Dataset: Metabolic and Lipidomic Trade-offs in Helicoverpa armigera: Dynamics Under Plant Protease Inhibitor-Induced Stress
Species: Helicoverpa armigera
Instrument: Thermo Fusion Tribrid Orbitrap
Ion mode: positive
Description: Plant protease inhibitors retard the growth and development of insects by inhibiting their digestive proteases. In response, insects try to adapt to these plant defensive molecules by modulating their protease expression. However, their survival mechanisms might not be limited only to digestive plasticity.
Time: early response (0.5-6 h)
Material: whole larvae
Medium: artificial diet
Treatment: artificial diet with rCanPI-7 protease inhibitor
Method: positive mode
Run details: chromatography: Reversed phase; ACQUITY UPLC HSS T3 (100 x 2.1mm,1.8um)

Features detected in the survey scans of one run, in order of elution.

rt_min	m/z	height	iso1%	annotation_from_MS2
11.40	810.601	1.7e7	53	C46H84NO8P [M+H]+
11.40	488.410	3.6e6	36
11.40	610.541	1.7e6	48
11.43	747.573	5.5e6	26
11.43	750.544	1.5e6	43
11.46	718.538	6.5e7	42	C39H77NO8P+
11.46	582.509	4.6e6	47
11.46	808.572	1.9e6	-
11.46	741.524	1.6e6	-
11.46	790.559	1.2e6	44
11.49	747.601	2.2e7	44	C41H84N2O7P+
11.49	717.591	1.4e7	42	SM 35:1;O2, C40H81N2O6P [M+H]+
11.49	520.509	4.4e6	34
11.49	802.597	1.3e6	45
11.49	561.488	1.2e6	46	C36H65O4+
11.52	726.543	2.3e7	46	C41H77NO7P+
11.52	689.559	1.4e7	44
11.52	538.519	9.7e6	34
11.52	562.519	5.3e6	35
11.52	752.559	4.6e6	44
11.52	759.601	3.1e6	47
11.52	728.603	2.5e6	-
11.52	751.572	2.1e6	37
11.54	729.591	8.0e7	45	C41H82N2O6P+
11.57	608.525	7.4e6	38
11.57	599.503	1.3e6	48
11.60	744.554	1.9e8	44
11.60	634.541	1.5e8	41
11.60	772.585	4.9e7	48	C43H82NO8P [M+H]+
11.60	770.570	7.6e6	45	C43H81NO8P+
11.60	617.514	4.8e6	41
11.60	337.273	1.8e6	-
11.60	578.514	1.3e6	39
11.60	794.566	1.3e6	-
11.63	728.559	1.5e7	46	C41H78NO7P [M+H]+
11.63	490.409	1.1e7	27
11.63	639.496	8.1e6	45
11.63	766.536	7.9e6	40
11.63	490.447	7.2e6	32
11.63	207.102	5.1e6	13
11.63	279.232	4.7e6	17	C18H31O2+
11.63	473.383	2.8e6	-
11.63	490.393	2.2e6	-
11.63	752.603	1.7e6	-
11.63	603.534	1.6e6	43
11.66	490.426	1.4e9	34	C31H56NO3+
11.66	473.399	5.6e8	34
11.66	962.817	1.8e8	68	C62H108NO6+
11.66	517.436	3.7e6	40
11.66	518.456	3.2e6	35
11.66	511.355	2.4e6	32	C31H52KO3+
11.68	568.566	1.3e8	40	C36H74NO3+
11.68	495.380	2.7e6	37
11.68	473.415	2.3e6	-
11.68	490.460	1.6e6	-
11.68	516.440	1.4e6	-
11.68	473.425	1.3e6	-
11.74	798.601	2.6e6	-	C45H85NO8P+
11.77	782.568	1.1e7	49	C42H82NNaO8P+
11.77	594.582	9.1e6	37	C38H76NO3+
11.77	734.569	9.0e6	44
11.77	749.617	2.2e6	46
11.77	537.535	2.2e6	44
11.80	760.585	2.8e8	46	C42H82NO8P [M+H]+
11.83	1152.872	5.5e7	85
11.85	707.491	1.9e6	47
11.85	564.535	1.4e6	39
11.88	663.454	1.5e8	47
11.88	680.480	1.1e8	45	C42H67NO4P+
11.88	773.617	9.3e6	43
11.88	753.588	5.2e6	36	C41H83N2NaO6P+
11.88	546.524	4.5e6	47	C36H68NO2+
11.88	685.435	2.8e6	46
11.88	762.618	2.4e6	22
11.88	582.545	1.7e6	40	C36H72NO4+
11.88	760.544	1.7e6	-
11.91	731.606	2.2e8	46	C41H84N2O6P+
11.94	786.567	3.9e6	44
11.94	743.606	3.0e6	52	SM 37:2;O2, C42H83N2O6P [M+H]+
11.94	786.644	2.7e6	-
11.94	761.618	2.5e6	-
11.97	728.559	5.8e7	48	C41H79NO7P+
11.97	797.591	1.3e6	83
11.99	787.603	3.5e8	-
11.99	786.558	4.3e6	40
11.99	790.612	3.2e6	-
11.99	750.541	2.0e6	46
12.02	813.620	1.3e7	29
12.02	787.646	1.9e6	-
12.02	593.514	1.3e6	-
12.02	786.656	1.2e6	57
12.02	563.503	1.2e6	50
12.08	650.535	1.5e6	52	C39H68O6 [M+NH4]+
12.08	752.557	1.3e6	47
12.11	786.601	7.2e8	-	C44H85NO8P+
12.11	636.556	1.7e8	45	DG 36:3, C39H70O5 [M+NH4]+
12.11	788.606	9.5e7	18
12.11	610.540	5.2e7	43
12.11	746.569	3.7e7	43
12.11	730.575	2.9e7	42	C41H81NO7P+
12.11	812.616	2.6e7	-	C46H87NO8P+
12.11	808.582	1.4e7	-
12.11	641.511	8.5e6	42	C39H70O5 [M+Na]+
12.11	601.519	4.2e6	30
12.11	590.550	3.9e6	44
12.11	615.496	3.8e6	37
12.11	619.529	3.1e6	42
12.11	337.273	3.0e6	20	C21H37O3+
12.11	584.561	2.6e6	41
12.11	339.289	1.9e6	26
12.11	575.503	1.9e6	55	C37H67O4+
12.11	313.273	1.4e6	25
12.14	754.575	7.1e6	47	C43H81NO7P+
12.14	780.652	2.7e6	60
12.14	600.520	1.2e6	-
12.17	566.551	2.2e7	39	C36H72NO3+
12.17	548.540	8.1e6	34
12.17	596.561	1.2e6	37
12.20	733.623	1.3e7	50
12.20	763.633	1.3e6	51
12.23	588.533	1.6e6	43
12.29	774.601	2.8e7	43
12.29	809.586	7.2e6	24
12.29	742.575	3.6e6	48	C42H81NO7P+
12.31	624.556	2.4e6	44	DG 35:2, C38H70O5 [M+NH4]+
12.34	775.633	1.6e7	49
12.34	796.583	1.2e6	-
12.37	745.622	2.5e7	48	SM 37:1;O2, C42H85N2O6P [M+H]+
12.37	757.622	1.5e7	-	C43H85N2O6P [M+H]+
12.37	744.591	1.9e6	40
12.40	293.247	3.2e6	-	C19H33O2+
12.40	565.567	2.9e6	36
12.40	592.530	1.7e6	45
12.40	592.567	1.7e6	52
12.40	657.507	1.2e6	61
12.43	652.551	1.5e7	46	C39H74NO6+
12.43	591.496	5.1e6	38
12.43	610.577	3.8e6	34	C38H76NO4+
12.43	1160.003	3.5e6	74
12.43	787.625	2.6e6	65
12.43	604.566	1.7e6	38
12.46	1186.019	4.3e6	70
12.46	678.567	3.2e6	43	C41H76NO6+
12.46	574.556	2.6e6	42	C38H72NO2+
12.46	580.566	2.4e6	43
12.46	688.609	1.3e6	38
12.49	596.598	6.1e7	40	C38H78NO3+
12.49	612.556	4.1e7	40	DG 34:1, C37H70O5 [M+NH4]+
12.49	758.625	7.6e6	-
12.49	617.512	7.2e6	39	C37H70NaO5+
12.49	586.541	4.8e6	38	DG 32:0, C35H68O5 [M+NH4]+
12.49	551.503	2.7e6	43	C35H67O4+
12.49	770.606	2.5e6	51
12.49	313.273	1.8e6	23
12.49	595.530	1.6e6	35
12.52	756.591	3.8e7	47	C43H83NO7P+
12.52	732.590	5.2e6	49
12.52	339.289	3.6e6	22	C21H39O3+
12.52	577.519	2.4e6	40	C37H69O4+
12.52	778.573	2.0e6	48
12.52	621.545	1.7e6	40
12.55	638.572	7.9e7	42	DG 36:2, C39H72O5 [M+NH4]+
12.55	800.616	1.4e7	47	C45H86NO8P [M+H]+
12.55	928.760	5.5e6	57
12.55	782.667	2.7e6	50
12.55	603.535	2.6e6	40	C39H71O4+
12.58	643.527	8.8e6	43
12.58	622.613	7.6e6	47	C40H80NO3+
12.58	777.649	3.7e6	43
12.61	664.588	3.4e6	44	DG 38:3, C41H74O5 [M+NH4]+
12.64	758.606	2.2e7	49	C43H85NO7P+
12.64	612.593	2.9e6	42
12.64	628.551	2.8e6	41	TG 34:0, C37H70O6 [M+NH4]+
12.64	747.639	2.7e6	51	SM 37:0;O2, C42H87N2O6P [M+H]+
12.64	789.645	2.6e6	75
12.64	780.589	1.6e6	57	C43H84NNaO7P+
12.67	618.582	2.8e6	42
12.70	788.583	2.1e6	48
12.70	788.574	1.7e6	61
12.73	788.616	2.1e8	47	C44H86NO8P [M+H]+
12.73	594.582	4.6e6	43
12.73	576.572	1.4e6	38
12.76	762.601	1.3e7	47	PC 34:0, C42H84NO8P [M+H]+
12.76	801.648	5.0e6	50
12.79	810.598	1.2e7	49	C44H86NNaO8P+
12.79	772.622	8.0e6	46	PC O-36:2, C44H86NO7P [M+H]+
12.82	781.620	3.7e6	45	C43H87N2O6P [M+Na]+
12.82	878.586	1.6e6	47
12.85	759.637	4.0e7	48	SM 38:1;O2, C43H87N2O6P [M+H]+
12.85	771.637	1.2e6	42
12.88	840.648	5.0e6	51
12.88	696.593	3.9e6	51	C45H78NO4+
12.88	836.614	2.0e6	-
12.88	654.567	1.8e6	40	C39H72O6 [M+NH4]+
12.91	638.608	1.7e6	46	C40H80NO4+
12.91	902.745	1.2e6	57
12.94	619.527	7.5e6	40
12.97	814.632	3.3e7	53	C46H88NO8P [M+H]+
12.97	791.663	1.2e6	56
13.00	932.791	1.2e7	58	C57H106NO8+
13.00	640.588	1.2e7	41	DG 36:1, C39H74O5 [M+NH4]+
13.00	614.572	1.0e7	45	DG 34:0, C37H72O5 [M+NH4]+
13.00	930.776	8.3e6	64	C57H104NO8+
13.00	904.760	5.9e6	62	C55H98O8 [M+NH4]+
13.00	579.535	5.6e6	39	C37H71O4+
13.00	909.716	2.0e6	61
13.03	937.746	5.1e6	60	C57H102NaO8+
13.03	913.768	3.3e6	-
13.03	645.543	2.7e6	43
13.03	760.621	2.4e6	48
13.03	784.621	1.2e6	44	C45H86NO7P [M+H]+
13.07	666.603	4.5e6	41	DG 38:2, C41H76O5 [M+NH4]+
13.07	935.731	2.9e6	61
13.10	761.649	5.1e6	46	SM 38:0;O2, C43H89N2O6P [M+H]+
13.10	640.624	1.3e6	46	C40H82NO4+
13.13	624.629	2.1e7	42
13.13	656.582	3.6e6	46	TG 36:0, C39H74O6 [M+NH4]+
13.22	910.749	1.0e7	62	C57H100NO7+
13.22	803.664	5.0e6	48
13.22	915.705	3.2e6	59
13.25	802.632	5.7e6	48	PC 37:1, C45H88NO8P [M+H]+
13.25	773.653	4.2e6	50	C44H90N2O6P+
13.25	939.761	3.7e6	51
13.25	913.745	2.9e6	59
13.25	698.608	2.2e6	45	C45H80NO4+
13.25	884.734	2.2e6	61
13.25	798.637	1.6e6	50	PC O-38:3, C46H88NO7P [M+H]+
13.25	682.598	1.5e6	45	TG 38:1, C41H76O6 [M+NH4]+
13.28	647.459	2.4e8	45	C42H64O3P+
13.28	934.807	5.0e6	72	C57H108NO8+
13.28	908.792	3.9e6	59	C55H106NO8+
13.28	911.731	3.4e6	57
13.32	906.776	5.6e6	63	C55H104NO8+
13.32	785.653	4.3e6	51	C45H90N2O6P+
13.35	814.670	2.9e7	63
13.38	872.734	1.5e6	52
13.38	834.718	1.4e6	64
13.38	805.680	1.2e6	52
13.41	860.734	1.0e7	58
13.41	642.604	5.7e6	46	DG 36:0, C39H76O5 [M+NH4]+
13.41	647.557	3.7e6	43
13.41	607.566	2.3e6	42	C39H75O4+
13.44	865.689	2.3e6	58
13.44	668.619	1.3e6	49	DG 38:1, C41H78O5 [M+NH4]+
13.47	886.750	1.8e7	57
13.47	891.705	3.2e6	62
13.47	933.694	1.6e6	55
13.51	912.766	1.0e8	65
13.51	917.720	2.1e7	63
13.51	939.778	3.9e6	66
13.54	269.226	2.8e6	23
13.54	684.614	2.4e6	46	TG 38:0, C41H78O6 [M+NH4]+
13.54	694.635	1.5e6	43	DG 40:2, C43H80O5 [M+NH4]+
13.57	699.596	1.5e6	53
13.60	874.750	3.9e6	58
13.63	900.766	1.2e6	64
13.70	816.648	7.8e6	52	PC 38:1, C46H90NO8P [M+H]+
13.70	787.669	2.9e6	59
13.70	867.705	2.3e6	58
13.73	862.750	1.1e7	58
13.73	836.734	2.5e6	63
13.73	884.735	1.4e6	56
13.73	935.710	1.2e6	64
13.79	914.781	1.6e8	63
13.79	888.765	1.1e8	61	C55H102NO7+
13.79	919.735	1.9e7	62
13.79	893.720	1.2e7	60
13.79	941.792	4.2e6	61
13.88	812.655	4.1e7	60
13.88	876.765	4.7e6	59
13.88	795.629	3.0e6	71
13.88	892.739	1.8e6	52
13.91	817.611	2.6e6	56
13.91	800.653	2.3e6	45
13.91	712.645	1.8e6	47	TG 40:0, C43H82O6 [M+NH4]+
13.91	839.666	1.2e6	53
13.94	902.781	3.2e6	62
13.94	838.750	1.6e6	55
13.97	764.677	2.3e6	51
14.03	916.796	1.4e8	63
14.03	816.708	1.5e7	56
14.03	921.750	1.4e7	66
14.03	895.736	1.3e7	64
14.03	842.664	4.1e6	57	PC 40:2, C48H92NO8P [M+H]+
14.03	790.692	3.7e6	40	TG 46:3, C49H88O6 [M+NH4]+
14.03	869.721	1.5e6	54
14.03	860.735	1.3e6	57
14.06	890.781	1.4e8	59	C55H104NO7+
14.06	864.765	1.6e7	59
14.06	943.809	3.5e6	59
14.09	868.739	2.7e7	59	TG 52:6, C55H94O6 [M+NH4]+
14.09	942.813	2.2e6	-
14.12	894.754	5.0e7	59
14.12	842.723	1.3e7	58
14.15	899.710	3.4e6	58
14.15	778.692	2.8e6	47	TG 45:2, C48H88O6 [M+NH4]+
14.15	873.694	1.5e6	70
14.18	830.723	1.2e7	57	TG 49:4, C52H92O6 [M+NH4]+
14.18	904.796	4.0e6	63
14.18	878.781	2.4e6	63
14.21	882.755	9.4e6	60	TG 53:6, C56H96O6 [M+NH4]+
14.21	804.708	3.6e6	59	TG 47:3, C50H90O6 [M+NH4]+
14.24	923.765	4.7e6	-
14.24	897.750	4.7e6	66
14.24	766.692	3.2e6	54	TG 44:1, C47H88O6 [M+NH4]+
14.24	861.695	2.1e6	47
14.24	740.676	1.6e6	55
14.24	797.663	1.3e6	-
14.27	892.796	5.8e7	57
14.27	818.723	3.5e7	54
14.27	856.739	3.1e7	59	TG 51:5, C54H94O6 [M+NH4]+
14.27	792.707	2.6e7	53
14.27	866.781	8.4e6	58	C53H104NO7+
14.27	849.694	5.6e6	54
14.27	862.749	2.0e6	69
14.27	823.679	1.4e6	53
14.30	844.739	1.9e8	57	TG 50:4, C53H94O6 [M+NH4]+
14.30	847.748	6.5e6	-
14.30	875.710	1.9e6	61
14.33	918.811	5.9e7	60	C57H104O7 [M+NH4]+
14.33	599.503	4.2e6	49
14.33	879.745	1.4e6	-
14.33	202.078	1.3e6	-
14.36	896.770	1.1e9	61
14.36	870.754	1.3e8	60
14.36	897.825	4.3e6	-
14.36	224.191	2.3e6	18
14.36	901.784	1.7e6	-
14.36	224.195	1.5e6	-
14.36	880.747	1.5e6	-
14.36	224.441	1.2e6	-
14.38	901.725	1.3e7	65
14.38	944.828	4.4e6	67	C59H110NO7+
14.38	897.720	3.8e6	-
14.38	896.838	2.1e6	73
14.38	880.718	1.5e6	80
14.38	896.853	1.2e6	-
14.41	923.782	7.3e6	63
14.41	906.812	1.7e6	84
14.44	780.708	1.8e6	73	TG 45:1, C48H90O6 [M+NH4]+
14.47	806.724	7.1e6	54	TG 47:2, C50H92O6 [M+NH4]+
14.50	700.627	1.3e8	47
14.50	858.754	1.1e8	60	TG 51:4, C54H96O6 [M+NH4]+
14.50	884.770	2.9e7	62
14.50	832.739	2.6e7	55	TG 49:3, C52H94O6 [M+NH4]+
14.50	683.600	1.0e7	51
14.50	705.582	3.2e6	-
14.50	863.710	1.9e6	-	C54H96O6 [M+Na]+
14.50	727.638	1.9e6	-
14.50	703.626	1.8e6	-
14.53	794.723	1.4e7	48
14.53	921.831	5.9e6	34
14.53	851.709	2.2e6	-	C53H96O6 [M+Na]+
14.53	768.707	2.1e6	-
14.56	846.754	1.5e8	57	TG 50:3, C53H96O6 [M+NH4]+
14.56	820.739	6.1e7	59	TG 48:2, C51H94O6 [M+NH4]+
14.56	823.749	2.3e6	-
14.58	694.671	1.9e6	46	C44H88NO4+
14.61	898.785	9.5e8	62	TG 54:5, C57H100O6 [M+NH4]+
14.61	872.770	9.0e8	60
14.61	925.797	4.9e6	-
14.61	873.823	3.0e6	-
14.61	873.722	2.8e6	-
14.61	946.844	2.3e6	67
14.61	899.830	2.2e6	-
14.61	575.503	2.1e6	-
14.61	224.695	1.9e6	25
14.61	218.191	1.8e6	24
14.61	873.837	1.4e6	-
14.61	224.698	1.3e6	-
14.61	218.194	1.2e6	-
14.64	898.853	2.2e6	55
14.67	924.802	3.3e6	-
14.70	926.799	3.2e6	31
14.70	898.743	1.5e6	-
14.73	903.740	6.5e6	62	C57H100O6 [M+Na]+
14.73	877.725	5.6e6	61
14.73	808.739	2.9e6	63
14.75	860.770	5.8e7	62	TG 51:3, C54H98O6 [M+NH4]+
14.75	886.786	4.2e7	57	TG 53:4, C56H100O6 [M+NH4]+
14.75	834.755	2.3e7	60	TG 49:2, C52H96O6 [M+NH4]+
14.75	912.801	4.4e6	59	TG 55:5, C58H102O6 [M+NH4]+
14.81	822.755	2.8e7	61	TG 48:1, C51H96O6 [M+NH4]+
14.81	796.740	2.4e6	58	TG 46:0, C49H94O6 [M+NH4]+
14.84	874.722	2.3e6	52
14.87	874.786	8.8e8	59
14.87	900.801	5.6e8	63
14.87	848.770	1.3e8	56	TG 50:2, C53H98O6 [M+NH4]+
14.87	851.780	5.0e6	16
14.87	722.702	4.1e6	46	C46H92NO4+
14.87	601.519	2.6e6	54	C39H69O4+
14.87	218.695	1.9e6	18
14.87	218.698	1.2e6	-
14.90	874.851	1.9e6	-
14.93	879.741	5.8e6	69	C55H100O6 [M+Na]+
14.95	900.748	2.2e6	-
14.98	926.817	1.3e7	65	TG 56:5, C59H104O6 [M+NH4]+
14.98	905.756	3.8e6	63
15.01	888.801	4.3e7	61	TG 53:3, C56H102O6 [M+NH4]+
15.01	862.786	3.4e7	61	TG 51:2, C54H100O6 [M+NH4]+
